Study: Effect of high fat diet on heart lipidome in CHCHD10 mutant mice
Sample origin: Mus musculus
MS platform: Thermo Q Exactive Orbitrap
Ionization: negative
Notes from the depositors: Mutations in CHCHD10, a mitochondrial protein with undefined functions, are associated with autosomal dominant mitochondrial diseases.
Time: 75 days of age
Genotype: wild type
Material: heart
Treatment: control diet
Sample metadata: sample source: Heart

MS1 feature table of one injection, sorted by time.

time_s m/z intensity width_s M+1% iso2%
382 618.3183 1.7e5 10 - -
382 651.3255 1.1e5 8 - -
382 1048.6580 9.3e4 7 53 -
382 519.2664 7.9e4 6 - -
382 770.3080 6.9e4 7 - -
382 255.2325 5.3e4 9 - -
382 624.3082 4.9e4 8 - -
383 537.2567 4.2e5 8 21 -
383 665.3610 3.2e5 11 43 -
383 905.5649 1.3e5 6 60 -
383 536.2395 1.1e5 8 - -
383 947.6115 1.0e5 7 52 -
383 604.2281 6.7e4 7 - -
383 650.2244 6.7e4 7 - -
383 552.2034 6.5e4 8 - -
383 1065.6474 6.2e4 5 - -
383 1041.6153 5.6e4 6 55 -
385 588.2536 2.6e5 7 27 -
385 550.2564 1.5e5 7 26 -
385 582.2367 1.3e5 7 20 -
385 572.2377 1.3e5 7 23 -
385 927.5463 1.0e5 6 41 -
385 510.2371 1.0e5 7 - -
385 605.2456 7.5e4 8 - -
385 656.2412 6.8e4 8 - -
386 687.3071 1.1e5 13 33 -
386 553.2303 4.5e4 7 - -
387 235.9260 4.6e4 20 - -
388 295.2279 3.4e5 8 18 -
389 938.6244 2.2e5 6 41 -
389 574.3169 1.5e5 7 - -
389 1006.6863 1.4e5 8 64 -
389 1013.7306 1.3e5 7 - -
389 960.6061 1.3e5 7 49 -
389 531.3475 1.2e5 7 - -
389 586.2897 1.2e5 11 27 -
389 393.2415 8.1e4 9 - -
389 582.3423 6.9e4 9 - -
389 584.3576 5.1e4 11 - -
389 698.2493 4.6e4 7 - -
390 583.3157 4.3e5 9 30 -
390 569.2974 2.6e5 8 - -
390 605.2970 2.6e5 9 26 -
390 689.3008 1.9e5 11 24 -
390 489.2773 1.9e5 7 33 -
390 683.2835 1.8e5 12 23 -
390 637.2872 1.7e5 9 - -
390 1061.6522 1.6e5 6 51 -
390 1091.6428 1.2e5 6 36 -
390 288.2918 1.1e5 7 - -
390 1480.0081 1.0e5 6 - -
390 1078.6405 9.3e4 8 87 -
390 1113.6235 7.3e4 6 - -
390 611.2847 7.3e4 11 - -
390 706.2916 6.9e4 11 - -
390 673.2839 6.9e4 11 - -
390 630.2625 6.7e4 8 - -
390 409.3074 6.0e4 8 - -
390 1129.6399 5.9e4 6 - -
390 485.0538 5.5e4 7 126 -
390 1081.7175 5.4e4 8 - -
390 1105.6631 5.1e4 5 - -
390 1123.6212 4.8e4 8 - -
390 632.2860 4.8e4 12 - -
390 548.3342 4.6e4 11 - -
392 447.0922 4.2e5 7 22 11
392 401.0865 3.6e5 7 12 -
392 615.2958 3.0e5 9 35 11
392 543.2966 2.4e5 9 27 32
392 970.6775 1.8e5 6 - -
392 626.2654 1.7e5 6 25 24
392 552.3187 1.3e5 11 - -
392 992.6602 1.2e5 6 - -
392 329.0470 1.1e5 7 - -
392 1009.6410 9.8e4 8 48 -
392 1054.6084 9.3e4 7 - -
392 483.3252 9.1e4 6 - -
392 1472.9636 8.1e4 5 - -
392 705.2741 7.1e4 11 - -
392 1002.5950 6.9e4 6 - -
392 1071.5971 6.8e4 8 - -
392 633.2684 6.5e4 8 - -
392 1501.9892 5.8e4 7 - -
392 265.1479 5.4e4 26 - -
392 1055.6267 5.2e4 7 - -
392 832.4010 4.9e4 8 - -
392 610.2026 4.8e4 4 - -
392 485.6145 4.4e4 7 - -
393 986.6215 4.4e5 7 56 14
393 592.3618 1.9e5 9 36 -
393 585.2625 1.3e5 8 34 43
393 638.3049 1.3e5 11 34 -
393 608.2525 1.3e5 9 40 -
393 562.2551 1.0e5 9 - -
393 979.5775 9.7e4 7 42 -
393 653.2508 7.5e4 9 - -
393 676.2397 7.0e4 9 - -
393 281.2483 5.9e4 7 - -
393 424.1778 4.8e4 18 - -
393 655.2938 4.6e4 11 - -
